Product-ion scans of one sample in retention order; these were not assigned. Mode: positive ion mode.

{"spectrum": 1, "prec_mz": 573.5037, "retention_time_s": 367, "masses": [573.500, 570.580, 430.369, 185.135, 344.772, 405.262, 300.798, 544.768, 242.898, 342.776], "heights": [100, 19, 18, 14, 12, 12, 11, 11, 10, 10]}

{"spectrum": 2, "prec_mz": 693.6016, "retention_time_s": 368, "masses": [675.602, 559.529, 208.889, 441.315, 677.585, 678.579, 648.932, 80.942, 676.625, 691.394], "heights": [100, 56, 47, 41, 39, 35, 29, 28, 28, 28]}

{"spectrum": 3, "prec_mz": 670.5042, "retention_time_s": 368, "masses": [507.416, 339.230, 508.424, 340.231, 651.519, 668.545, 461.337, 667.388, 518.496, 629.433], "heights": [100, 41, 35, 26, 24, 23, 22, 21, 20, 20]}

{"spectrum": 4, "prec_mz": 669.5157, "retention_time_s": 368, "masses": [669.522, 507.414, 339.227, 509.417, 508.416, 311.296, 340.231, 263.202, 643.594, 255.128], "heights": [100, 24, 14, 10, 7, 7, 5, 4, 4, 4]}

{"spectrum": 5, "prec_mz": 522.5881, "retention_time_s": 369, "masses": [80.945, 520.587, 507.412, 177.113, 341.348, 270.326, 452.741, 464.987, 439.313, 253.814], "heights": [100, 67, 63, 55, 55, 46, 42, 42, 38, 37]}

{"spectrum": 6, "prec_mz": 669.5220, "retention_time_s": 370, "masses": [669.522, 507.414, 508.425, 311.297, 339.230, 666.635, 312.308, 651.515, 107.964, 608.547], "heights": [100, 16, 14, 6, 5, 5, 5, 5, 4, 4]}

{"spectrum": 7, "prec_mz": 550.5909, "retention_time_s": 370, "masses": [550.594, 290.059, 296.258, 282.293, 434.819, 353.280, 277.052, 288.149, 303.836, 258.821], "heights": [100, 9, 8, 8, 8, 6, 6, 5, 5, 5]}

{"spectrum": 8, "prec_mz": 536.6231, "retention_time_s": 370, "masses": [282.281, 299.305, 281.297, 534.595, 300.307, 283.285, 489.821], "heights": [100, 50, 36, 19, 14, 11, 3]}

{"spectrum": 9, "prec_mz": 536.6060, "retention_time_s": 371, "masses": [282.280, 299.305, 281.296, 534.596, 283.286, 271.281, 533.443, 489.817, 208.890, 284.334], "heights": [100, 40, 27, 26, 17, 6, 5, 5, 4, 4]}

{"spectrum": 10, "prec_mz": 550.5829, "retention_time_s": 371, "masses": [548.593, 547.584, 298.346, 225.079, 344.882, 546.365, 223.878, 282.278, 310.312, 162.998], "heights": [100, 69, 66, 61, 59, 51, 46, 46, 46, 44]}

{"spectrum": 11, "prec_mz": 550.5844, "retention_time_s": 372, "masses": [548.610, 184.893, 200.975, 513.360, 136.050, 163.910, 298.287, 270.987, 379.943, 224.162], "heights": [100, 64, 64, 63, 57, 55, 55, 54, 54, 51]}

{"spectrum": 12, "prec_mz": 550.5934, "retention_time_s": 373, "masses": [550.599, 387.151, 107.964, 548.510, 85.099, 295.272, 396.433, 98.089, 311.069, 80.949], "heights": [100, 7, 6, 6, 6, 6, 6, 6, 5, 5]}

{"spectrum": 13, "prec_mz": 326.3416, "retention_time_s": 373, "masses": [326.346, 138.912, 140.003, 184.886, 82.944, 184.982, 215.892, 269.921, 310.232, 238.879], "heights": [100, 11, 10, 9, 8, 7, 6, 6, 5, 5]}

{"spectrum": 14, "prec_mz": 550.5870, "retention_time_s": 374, "masses": [550.594, 212.847, 299.349, 161.021, 190.908, 547.410, 296.319, 548.624, 291.247, 314.293], "heights": [100, 9, 8, 6, 6, 6, 5, 5, 5, 5]}

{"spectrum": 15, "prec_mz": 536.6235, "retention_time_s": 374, "masses": [282.278, 534.601, 299.310, 281.302, 283.282, 299.281, 533.456, 310.317, 301.212, 316.027], "heights": [100, 86, 45, 25, 16, 11, 10, 9, 7, 7]}

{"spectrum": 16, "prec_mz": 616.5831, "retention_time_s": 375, "masses": [616.580, 539.998, 601.680, 614.860, 245.938, 371.962, 269.823, 536.027, 204.976, 434.950], "heights": [100, 37, 32, 28, 26, 23, 21, 21, 19, 19]}

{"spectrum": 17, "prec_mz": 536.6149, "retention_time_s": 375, "masses": [536.613, 282.280, 534.592, 299.305, 283.277, 281.294, 300.303, 489.796, 198.867, 82.943], "heights": [100, 27, 20, 10, 9, 6, 3, 3, 3, 2]}

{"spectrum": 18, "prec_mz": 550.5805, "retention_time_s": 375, "masses": [548.613, 176.975, 298.308, 133.087, 213.946, 547.357, 507.934, 186.025, 221.017, 225.878], "heights": [100, 41, 39, 37, 36, 33, 32, 30, 30, 28]}

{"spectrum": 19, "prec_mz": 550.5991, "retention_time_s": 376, "masses": [550.596, 298.344, 278.808, 548.345, 190.897, 548.620, 296.254, 247.906, 312.330, 198.859], "heights": [100, 8, 7, 7, 6, 6, 6, 6, 5, 4]}

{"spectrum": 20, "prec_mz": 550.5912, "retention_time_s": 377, "masses": [550.596, 296.277, 80.949, 131.119, 203.105, 300.358, 377.306, 407.916, 503.820, 339.174], "heights": [100, 5, 5, 5, 4, 4, 4, 4, 4, 4]}

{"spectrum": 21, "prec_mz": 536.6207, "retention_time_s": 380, "masses": [536.613, 282.282, 534.602, 281.300, 299.306, 489.797, 318.794, 256.270, 283.280, 381.790], "heights": [100, 20, 18, 6, 5, 4, 4, 3, 3, 3]}

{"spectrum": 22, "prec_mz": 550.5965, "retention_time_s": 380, "masses": [550.595, 465.902, 379.136, 461.117, 158.989, 382.281, 517.028, 107.967, 238.857, 298.327], "heights": [100, 6, 6, 5, 5, 5, 5, 4, 4, 4]}

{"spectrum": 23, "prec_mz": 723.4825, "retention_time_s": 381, "masses": [685.439, 686.431, 663.451, 551.326, 664.449, 495.268, 607.411, 496.275, 608.396, 686.380], "heights": [100, 25, 20, 16, 13, 10, 8, 7, 7, 6]}

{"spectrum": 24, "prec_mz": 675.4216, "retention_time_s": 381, "masses": [675.418, 672.506, 210.997, 607.394, 475.387, 229.000, 220.952, 253.102, 673.451, 363.088], "heights": [100, 16, 15, 14, 13, 12, 11, 11, 11, 10]}

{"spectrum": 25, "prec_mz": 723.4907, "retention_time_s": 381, "masses": [685.435, 663.456, 686.446, 607.390, 551.325, 664.448, 608.387, 496.265, 552.334, 685.361], "heights": [100, 27, 25, 15, 14, 12, 7, 5, 5, 5]}

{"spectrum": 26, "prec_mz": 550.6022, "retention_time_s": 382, "masses": [550.596, 548.606, 238.918, 508.588, 445.343, 508.989, 547.461, 299.341, 315.203, 268.984], "heights": [100, 14, 8, 6, 5, 5, 5, 5, 5, 4]}

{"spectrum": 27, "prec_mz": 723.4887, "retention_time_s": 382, "masses": [685.434, 686.443, 663.460, 664.461, 607.390, 551.325, 608.398, 439.203, 685.332, 495.257], "heights": [100, 36, 33, 16, 14, 10, 9, 5, 4, 4]}

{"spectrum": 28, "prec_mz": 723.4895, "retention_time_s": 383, "masses": [685.435, 686.440, 663.456, 664.457, 607.391, 551.335, 495.265, 608.393, 687.436, 552.329], "heights": [100, 39, 37, 21, 19, 15, 11, 6, 5, 5]}

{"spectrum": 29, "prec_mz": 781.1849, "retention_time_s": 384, "masses": [781.188, 372.104, 373.111, 225.046, 431.095, 352.961, 779.579, 275.853, 739.066, 281.051], "heights": [100, 9, 8, 6, 5, 5, 5, 5, 5, 5]}

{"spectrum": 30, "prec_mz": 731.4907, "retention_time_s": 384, "masses": [686.437, 687.442, 688.447, 664.454, 342.774, 225.187, 153.053, 267.115, 689.458, 544.806], "heights": [100, 95, 33, 13, 13, 9, 9, 9, 9, 8]}

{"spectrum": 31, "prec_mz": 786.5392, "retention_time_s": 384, "masses": [783.187, 784.186, 124.088, 663.442, 123.089, 551.321, 782.221, 782.176, 496.279, 664.473], "heights": [100, 40, 26, 20, 12, 10, 8, 8, 7, 7]}

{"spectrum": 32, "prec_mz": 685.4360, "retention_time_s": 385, "masses": [685.437], "heights": [100]}

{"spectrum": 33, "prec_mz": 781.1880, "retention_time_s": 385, "masses": [781.186, 357.069, 356.074, 355.065, 371.102, 299.073, 373.110, 447.122, 372.105, 445.114], "heights": [100, 8, 7, 7, 6, 5, 5, 4, 4, 3]}

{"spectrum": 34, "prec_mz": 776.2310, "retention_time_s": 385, "masses": [355.069, 371.100, 445.121, 223.067, 372.101, 429.093, 359.033, 356.078, 341.022, 281.047], "heights": [100, 76, 48, 44, 33, 26, 24, 21, 19, 19]}

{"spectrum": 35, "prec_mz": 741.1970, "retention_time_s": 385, "masses": [299.061, 300.061, 281.051, 685.432, 503.111, 359.033, 504.112, 686.442, 239.097, 147.066], "heights": [100, 43, 37, 37, 37, 35, 29, 28, 28, 24]}

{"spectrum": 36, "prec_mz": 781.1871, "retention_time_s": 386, "masses": [781.186, 371.103, 372.100, 373.099, 355.073, 356.072, 357.065, 297.081, 446.133, 431.089], "heights": [100, 7, 6, 6, 4, 3, 3, 2, 2, 2]}

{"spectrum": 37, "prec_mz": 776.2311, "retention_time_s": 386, "masses": [355.069, 371.102, 429.090, 445.122, 373.099, 356.073, 266.999, 299.061, 359.024, 281.052], "heights": [100, 95, 63, 48, 37, 29, 23, 18, 17, 15]}

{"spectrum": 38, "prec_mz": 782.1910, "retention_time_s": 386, "masses": [782.185, 357.068, 116.105, 223.064, 372.100, 356.076, 373.100, 124.084, 144.003, 299.071], "heights": [100, 9, 9, 8, 8, 7, 7, 6, 6, 6]}

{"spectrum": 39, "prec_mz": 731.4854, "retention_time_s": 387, "masses": [687.439, 686.434, 688.428, 709.535, 373.847, 596.890, 564.946, 330.817, 422.920, 483.124], "heights": [100, 51, 12, 10, 9, 9, 8, 8, 8, 7]}

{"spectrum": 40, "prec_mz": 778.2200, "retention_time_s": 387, "masses": [371.101, 207.033, 355.068, 430.093, 356.074, 225.041, 276.948, 577.467, 447.123, 281.053], "heights": [100, 33, 29, 26, 26, 23, 23, 23, 22, 22]}

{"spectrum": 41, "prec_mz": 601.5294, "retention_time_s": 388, "masses": [601.528, 82.946, 599.560, 194.997, 80.948, 197.983, 302.804, 423.110, 598.533, 311.153], "heights": [100, 15, 14, 12, 10, 10, 10, 10, 10, 10]}

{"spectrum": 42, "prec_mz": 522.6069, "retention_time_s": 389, "masses": [507.415, 480.462, 520.560, 330.854, 499.773, 473.915, 408.994, 130.160, 284.810, 477.136], "heights": [100, 72, 72, 67, 61, 55, 53, 52, 52, 50]}

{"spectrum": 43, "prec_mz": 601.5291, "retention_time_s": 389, "masses": [601.529, 508.425, 598.477, 179.002, 510.193, 563.265, 599.487, 196.004, 599.442, 148.976], "heights": [100, 24, 22, 14, 12, 12, 12, 11, 11, 10]}

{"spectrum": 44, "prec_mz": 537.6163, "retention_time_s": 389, "masses": [537.617, 282.280, 534.593, 299.309, 535.583, 408.791, 489.818, 465.777, 283.278, 311.296], "heights": [100, 45, 21, 13, 13, 9, 7, 7, 6, 6]}

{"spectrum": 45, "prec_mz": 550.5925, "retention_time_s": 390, "masses": [550.594, 298.351, 107.968, 455.829, 230.078, 192.945, 548.610, 302.802, 241.984, 348.940], "heights": [100, 10, 8, 7, 6, 6, 6, 5, 5, 5]}

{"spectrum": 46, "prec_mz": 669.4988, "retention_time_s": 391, "masses": [507.412, 508.422, 666.648, 339.231, 651.497, 653.504, 667.501, 313.880, 315.200, 209.075], "heights": [100, 43, 33, 32, 27, 25, 18, 17, 16, 16]}

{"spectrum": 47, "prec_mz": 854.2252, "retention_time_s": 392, "masses": [854.223, 355.072, 372.109, 268.009, 359.021, 732.364, 308.859, 302.065, 305.952, 430.700], "heights": [100, 39, 27, 26, 22, 21, 21, 20, 19, 19]}

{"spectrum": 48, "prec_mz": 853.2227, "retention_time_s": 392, "masses": [853.230, 371.102, 373.105, 355.070, 372.108, 80.947, 361.192, 190.108, 218.924, 301.069], "heights": [100, 37, 22, 19, 19, 12, 12, 12, 12, 12]}

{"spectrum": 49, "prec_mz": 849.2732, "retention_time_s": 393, "masses": [371.102, 355.071, 445.122, 429.089, 372.100, 359.026, 446.127, 357.068, 373.096, 239.099], "heights": [100, 42, 41, 36, 30, 28, 23, 23, 21, 19]}

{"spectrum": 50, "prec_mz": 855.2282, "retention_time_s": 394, "masses": [855.232, 853.212, 538.295, 373.106, 123.940, 400.768, 356.066, 473.155, 298.084, 206.009], "heights": [100, 72, 25, 23, 19, 19, 18, 17, 16, 15]}

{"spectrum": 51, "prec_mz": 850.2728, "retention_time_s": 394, "masses": [371.103, 429.093, 355.074, 445.122, 373.103, 372.106, 446.111, 431.089, 357.072, 356.072], "heights": [100, 48, 46, 43, 39, 35, 31, 26, 25, 22]}

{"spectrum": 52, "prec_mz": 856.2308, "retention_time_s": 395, "masses": [854.220, 853.223, 856.225, 854.156, 216.921, 503.427, 188.919, 412.895, 741.586, 531.328], "heights": [100, 51, 40, 12, 11, 11, 10, 10, 9, 8]}

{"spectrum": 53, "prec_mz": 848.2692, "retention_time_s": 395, "masses": [371.104, 445.123, 355.064, 372.104, 446.132, 373.107, 356.071, 285.010, 281.051, 429.094], "heights": [100, 67, 63, 31, 31, 28, 24, 19, 15, 14]}

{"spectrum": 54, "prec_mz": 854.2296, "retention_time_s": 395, "masses": [854.230, 372.113, 356.070, 355.070, 371.099, 851.803, 852.246, 807.775, 340.187, 373.175], "heights": [100, 13, 12, 11, 11, 11, 11, 10, 9, 8]}

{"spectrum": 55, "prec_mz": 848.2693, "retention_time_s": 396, "masses": [371.104, 355.070, 372.099, 429.101, 445.126, 298.089, 359.029, 848.267, 503.107, 430.092], "heights": [100, 39, 34, 26, 22, 15, 15, 14, 13, 13]}

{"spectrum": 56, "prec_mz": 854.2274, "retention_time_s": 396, "masses": [854.227, 299.064, 223.063, 447.121, 371.103, 355.070, 300.062, 518.727, 750.806, 321.283], "heights": [100, 16, 15, 14, 14, 13, 11, 10, 10, 8]}

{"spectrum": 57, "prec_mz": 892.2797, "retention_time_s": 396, "masses": [371.101, 429.094, 445.122, 355.066, 356.075, 359.026, 448.120, 281.051, 373.098, 527.802], "heights": [100, 30, 30, 24, 20, 18, 15, 14, 14, 13]}

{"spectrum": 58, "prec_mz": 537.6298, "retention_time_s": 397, "masses": [489.810, 282.277, 534.588, 535.603, 281.298, 318.801, 284.331, 90.974, 300.308, 283.282], "heights": [100, 92, 86, 51, 28, 28, 24, 23, 21, 19]}

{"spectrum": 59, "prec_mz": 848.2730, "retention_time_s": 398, "masses": [371.101, 355.072, 372.106, 429.088, 445.122, 299.060, 356.076, 447.119, 357.065, 503.108], "heights": [100, 50, 43, 36, 30, 26, 17, 16, 16, 16]}

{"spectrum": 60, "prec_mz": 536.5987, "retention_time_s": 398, "masses": [534.608, 282.279, 281.299, 489.802, 80.946, 299.306, 408.796, 283.275, 534.476, 412.795], "heights": [100, 52, 45, 33, 25, 25, 23, 18, 16, 16]}

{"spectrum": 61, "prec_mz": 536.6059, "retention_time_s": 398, "masses": [534.600, 299.308, 489.805, 282.282, 284.335, 318.799, 283.282, 198.862, 381.797, 533.391], "heights": [100, 29, 22, 22, 15, 13, 13, 12, 12, 12]}

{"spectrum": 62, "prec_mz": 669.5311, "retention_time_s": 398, "masses": [507.415, 508.412, 339.232, 601.488, 196.868, 558.016, 667.512, 340.224, 667.398, 194.994], "heights": [100, 47, 30, 21, 20, 19, 18, 18, 14, 13]}

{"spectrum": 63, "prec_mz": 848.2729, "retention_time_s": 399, "masses": [371.103, 355.065, 445.123, 429.091, 373.097, 430.090, 299.060, 356.082, 446.120, 258.820], "heights": [100, 97, 41, 40, 31, 27, 23, 21, 18, 18]}

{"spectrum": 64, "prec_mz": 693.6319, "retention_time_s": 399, "masses": [675.594, 311.293, 655.002, 190.907, 346.008, 523.221, 472.068, 90.980, 353.790, 677.622], "heights": [100, 54, 54, 53, 38, 38, 37, 36, 33, 33]}

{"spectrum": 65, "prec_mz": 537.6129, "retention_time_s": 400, "masses": [537.619, 282.280, 489.807, 281.297, 535.603, 534.595, 284.327, 408.801, 363.790, 512.277], "heights": [100, 33, 12, 12, 11, 10, 10, 10, 8, 7]}

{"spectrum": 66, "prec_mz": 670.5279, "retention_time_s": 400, "masses": [670.525, 339.225, 507.425, 508.420, 601.498, 284.278, 509.419, 348.973, 221.083, 445.250], "heights": [100, 35, 29, 16, 12, 11, 11, 8, 8, 8]}

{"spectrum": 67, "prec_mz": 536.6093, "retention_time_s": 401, "masses": [536.615, 534.602, 299.303, 282.280, 285.337, 300.315, 284.346, 283.269, 531.991, 363.779], "heights": [100, 16, 9, 7, 4, 4, 3, 2, 2, 2]}

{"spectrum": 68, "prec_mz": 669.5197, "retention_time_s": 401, "masses": [669.522, 507.415, 339.229, 653.496, 179.002, 336.151, 584.414, 269.709, 311.306, 666.633], "heights": [100, 13, 11, 6, 6, 4, 3, 3, 3, 3]}

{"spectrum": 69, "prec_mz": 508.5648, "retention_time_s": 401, "masses": [256.299, 165.924, 504.337, 141.880, 448.357, 203.041, 123.044, 295.146, 129.987, 298.818], "heights": [100, 66, 65, 61, 51, 49, 48, 48, 47, 47]}

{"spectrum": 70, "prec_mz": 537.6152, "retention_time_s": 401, "masses": [537.616, 534.599, 282.279, 535.603, 489.809, 281.294, 408.794, 299.307, 283.284, 214.162], "heights": [100, 28, 22, 14, 14, 12, 8, 6, 6, 6]}

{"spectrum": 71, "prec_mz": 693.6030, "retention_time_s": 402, "masses": [675.607, 146.938, 677.579, 676.711, 158.960, 676.597, 469.395, 358.778, 422.654, 129.942], "heights": [100, 32, 31, 30, 30, 30, 27, 25, 25, 23]}

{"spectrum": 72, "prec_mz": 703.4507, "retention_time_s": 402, "masses": [703.456, 607.582, 533.813, 107.967, 503.021, 532.950, 408.748, 190.902, 137.009, 420.006], "heights": [100, 15, 15, 13, 13, 13, 12, 11, 10, 10]}

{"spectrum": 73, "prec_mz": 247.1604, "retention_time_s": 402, "masses": [124.087, 80.947, 219.923, 206.141, 149.093, 125.088, 80.932, 90.979, 230.141, 180.978], "heights": [100, 21, 12, 10, 7, 7, 6, 6, 6, 5]}

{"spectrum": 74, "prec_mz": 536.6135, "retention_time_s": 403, "masses": [536.614, 534.602, 282.280, 489.810, 281.296, 299.303, 471.811, 196.865, 471.798, 426.826], "heights": [100, 19, 10, 6, 4, 3, 2, 2, 2, 2]}

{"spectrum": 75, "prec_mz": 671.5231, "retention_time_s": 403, "masses": [669.526, 671.520, 507.415, 339.233, 340.227, 508.421, 653.500, 651.538, 668.521, 179.003], "heights": [100, 18, 15, 11, 9, 8, 7, 6, 6, 5]}

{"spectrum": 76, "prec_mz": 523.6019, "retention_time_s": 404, "masses": [523.604, 323.144, 428.077, 401.803, 439.807, 107.968, 441.805, 346.793, 395.200, 521.591], "heights": [100, 7, 6, 5, 4, 4, 4, 4, 4, 4]}

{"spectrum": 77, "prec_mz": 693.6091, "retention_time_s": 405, "masses": [693.609, 676.605, 439.320, 675.601, 351.226, 373.189, 679.589, 240.854, 365.095, 196.866], "heights": [100, 19, 16, 14, 7, 7, 7, 6, 6, 6]}

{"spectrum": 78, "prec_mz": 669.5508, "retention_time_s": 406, "masses": [507.421, 339.229, 508.416, 653.499, 340.232, 667.503, 654.497, 210.992, 179.000, 429.089], "heights": [100, 89, 74, 62, 51, 46, 37, 32, 31, 28]}

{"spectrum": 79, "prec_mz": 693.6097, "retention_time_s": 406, "masses": [693.617, 675.605, 440.313, 82.945, 678.608, 677.615, 80.948, 677.565, 401.261, 87.975], "heights": [100, 14, 14, 11, 11, 10, 10, 9, 9, 8]}

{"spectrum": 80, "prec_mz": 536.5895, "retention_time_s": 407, "masses": [534.598, 282.276, 489.807, 198.863, 291.050, 331.107, 534.547, 299.309, 476.298, 217.049], "heights": [100, 93, 41, 26, 22, 21, 21, 20, 19, 16]}

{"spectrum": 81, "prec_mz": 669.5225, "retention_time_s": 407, "masses": [669.524, 507.415, 666.633, 339.226, 340.227, 508.434, 509.416, 424.933, 652.550, 252.911], "heights": [100, 21, 7, 7, 6, 5, 5, 4, 4, 3]}

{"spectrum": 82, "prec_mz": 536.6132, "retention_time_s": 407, "masses": [536.612, 534.600, 489.804, 281.296, 80.947, 299.311, 282.273, 283.289, 390.968, 492.945], "heights": [100, 17, 5, 4, 4, 3, 2, 2, 2, 2]}

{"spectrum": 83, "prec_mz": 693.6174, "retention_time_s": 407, "masses": [693.614, 676.595, 467.798, 675.596, 361.932, 442.309, 165.932, 347.146, 354.373, 391.945], "heights": [100, 7, 7, 7, 6, 6, 6, 6, 5, 5]}

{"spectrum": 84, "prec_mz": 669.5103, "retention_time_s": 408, "masses": [507.413, 339.229, 508.403, 311.290, 179.000, 179.999, 415.224, 164.987, 317.213, 651.519], "heights": [100, 38, 21, 19, 16, 15, 14, 14, 13, 13]}

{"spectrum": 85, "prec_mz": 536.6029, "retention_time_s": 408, "masses": [536.611, 534.598, 489.804, 80.946, 283.284, 363.787, 426.791, 336.804, 299.311, 419.234], "heights": [100, 17, 5, 4, 4, 3, 3, 3, 3, 2]}

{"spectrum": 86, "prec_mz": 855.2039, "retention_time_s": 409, "masses": [855.207, 355.073, 372.099, 371.096, 446.125, 357.070, 299.063, 356.052, 285.004, 281.051], "heights": [100, 10, 8, 7, 6, 6, 5, 5, 4, 4]}

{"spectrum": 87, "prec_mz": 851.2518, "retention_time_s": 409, "masses": [371.105, 355.069, 372.098, 429.088, 357.064, 430.091, 281.052, 300.064, 374.103, 341.019], "heights": [100, 56, 32, 25, 21, 19, 16, 13, 13, 12]}

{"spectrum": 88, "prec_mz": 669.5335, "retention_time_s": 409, "masses": [507.418, 179.006, 339.228, 312.303, 667.406, 654.489, 601.485, 340.233, 162.010, 533.148], "heights": [100, 45, 41, 39, 38, 35, 31, 27, 25, 25]}

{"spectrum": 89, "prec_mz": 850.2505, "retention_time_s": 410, "masses": [371.104, 355.069, 445.121, 356.072, 373.100, 429.093, 446.131, 372.102, 297.085, 267.007], "heights": [100, 81, 56, 41, 30, 28, 23, 21, 20, 17]}

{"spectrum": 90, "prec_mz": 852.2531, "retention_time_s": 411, "masses": [371.103, 447.121, 358.072, 445.126, 429.086, 355.072, 297.091, 430.092, 357.069, 372.099], "heights": [100, 41, 39, 39, 38, 36, 35, 35, 34, 28]}

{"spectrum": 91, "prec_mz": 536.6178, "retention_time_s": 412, "masses": [536.614, 534.595, 282.280, 299.303, 283.285, 190.063, 256.267, 489.805, 195.098, 265.269], "heights": [100, 24, 5, 4, 4, 3, 3, 3, 3, 2]}

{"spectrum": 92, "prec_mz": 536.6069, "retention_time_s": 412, "masses": [536.613, 534.599, 282.279, 299.310, 471.797, 223.067, 283.288, 381.803, 507.819, 371.101], "heights": [100, 15, 10, 4, 3, 3, 3, 3, 2, 2]}

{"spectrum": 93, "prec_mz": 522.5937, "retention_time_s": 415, "masses": [522.599, 270.319, 284.332, 520.589, 507.431, 331.159, 475.918, 158.969, 368.801, 439.312], "heights": [100, 5, 4, 4, 3, 3, 2, 2, 2, 2]}

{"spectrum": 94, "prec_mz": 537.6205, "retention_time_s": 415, "masses": [537.619, 535.592, 534.596, 282.279, 471.808, 299.311, 82.945, 284.329, 115.962, 489.813], "heights": [100, 25, 24, 14, 13, 11, 8, 7, 7, 7]}

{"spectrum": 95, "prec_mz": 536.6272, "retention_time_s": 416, "masses": [534.596, 489.818, 219.837, 272.963, 284.326, 299.249, 495.996, 337.164, 229.030, 245.854], "heights": [100, 16, 15, 15, 14, 13, 13, 13, 12, 12]}

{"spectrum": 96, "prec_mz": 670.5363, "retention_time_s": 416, "masses": [507.416, 339.226, 667.356, 508.415, 667.549, 668.511, 509.417, 214.991, 501.018, 653.487], "heights": [100, 40, 22, 19, 18, 18, 15, 14, 14, 14]}

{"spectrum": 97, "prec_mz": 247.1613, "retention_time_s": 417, "masses": [124.087, 181.980, 189.116, 80.950, 164.103, 233.867, 166.961, 219.148, 232.972, 107.961], "heights": [100, 10, 8, 8, 8, 8, 7, 7, 6, 6]}

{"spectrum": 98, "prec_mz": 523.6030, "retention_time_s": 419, "masses": [523.602, 516.313, 507.411, 498.839, 453.820, 284.322, 124.120, 496.731, 198.868, 430.690], "heights": [100, 10, 10, 8, 7, 7, 7, 7, 6, 6]}

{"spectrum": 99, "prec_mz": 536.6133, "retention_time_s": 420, "masses": [536.615, 534.603, 282.285, 80.947, 206.898, 284.329, 507.828, 281.291, 283.280, 416.112], "heights": [100, 15, 5, 4, 3, 3, 3, 3, 3, 2]}

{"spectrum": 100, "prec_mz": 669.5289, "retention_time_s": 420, "masses": [669.521, 507.413, 339.231, 508.416, 667.528, 509.418, 544.953, 328.788, 340.227, 411.816], "heights": [100, 23, 13, 10, 7, 7, 5, 5, 5, 5]}

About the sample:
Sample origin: Homo sapiens
MS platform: maXis
Run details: run type: standard
Dataset: DrugMetabolism
